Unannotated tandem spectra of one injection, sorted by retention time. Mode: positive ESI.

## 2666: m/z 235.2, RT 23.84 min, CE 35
(85.9 100); (87.0 4)

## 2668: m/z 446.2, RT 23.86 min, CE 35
(203.0 10); (347.0 100); (348.0 12); (374.1 11); (375.1 2); (419.1 78); (420.1 14)

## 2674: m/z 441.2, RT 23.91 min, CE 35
(162.8 3); (261.8 6); (262.1 5); (288.5 2); (288.9 2); (324.0 3); (324.8 100); (422.1 2); (423.1 5); (423.7 27)

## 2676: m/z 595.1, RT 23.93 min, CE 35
(245.0 6); (263.1 7); (275.0 11); (287.0 32); (291.0 41); (299.0 11); (305.0 14); (317.0 31); (409.0 10); (425.0 29); (426.0 8); (426.9 22); (427.9 7); (443.0 100); (443.9 24); (451.1 9); (468.9 17); (577.0 9)

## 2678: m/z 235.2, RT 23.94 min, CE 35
(85.9 100); (86.9 4)

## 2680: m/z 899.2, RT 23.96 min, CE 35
(287.0 14); (305.1 10); (412.8 9); (413.0 13); (423.1 20); (425.0 7); (441.0 23); (442.9 12); (453.0 8); (465.0 7); (572.9 8); (590.7 15); (590.9 17); (594.9 100); (595.9 17); (608.9 59); (610.0 11); (731.0 18)

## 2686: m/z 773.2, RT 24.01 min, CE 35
(287.0 59); (448.9 100); (450.0 6); (610.8 100); (612.0 11); (664.3 2); (675.8 2); (722.2 3); (723.7 2); (731.8 2); (739.2 2); (755.2 2)

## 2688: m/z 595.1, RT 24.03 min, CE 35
(263.0 8); (275.0 10); (287.0 36); (291.0 39); (292.0 6); (299.0 11); (303.0 7); (304.9 17); (316.9 29); (318.1 5); (409.0 8); (425.0 37); (427.0 27); (443.0 100); (443.9 17); (451.0 11); (469.0 12); (576.9 6)

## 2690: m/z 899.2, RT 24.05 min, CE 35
(287.0 14); (291.1 6); (305.0 11); (405.0 6); (413.0 15); (423.0 20); (424.0 6); (425.0 10); (441.0 27); (442.9 11); (453.0 8); (464.9 7); (590.9 13); (595.0 100); (595.9 17); (608.9 56); (609.9 16); (731.0 18)

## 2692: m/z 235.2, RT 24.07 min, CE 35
(85.9 100); (86.9 6)

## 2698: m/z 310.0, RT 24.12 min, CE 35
(176.9 9); (201.9 13); (202.8 5); (203.0 5); (203.9 19); (208.0 5); (209.0 11); (211.0 4); (243.9 28); (245.0 21); (245.9 60); (246.9 15); (266.9 8); (267.9 62); (268.8 8); (281.0 12); (281.9 100); (282.9 12)

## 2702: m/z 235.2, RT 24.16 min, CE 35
(85.9 100); (86.9 6)

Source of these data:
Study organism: Lotus japonicus
Instrument: LTQ-FT (Thermo Fisher Scientific)
Sample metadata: organism: Lotus japonicus; tissue: stem; ecotype: B-129
Project: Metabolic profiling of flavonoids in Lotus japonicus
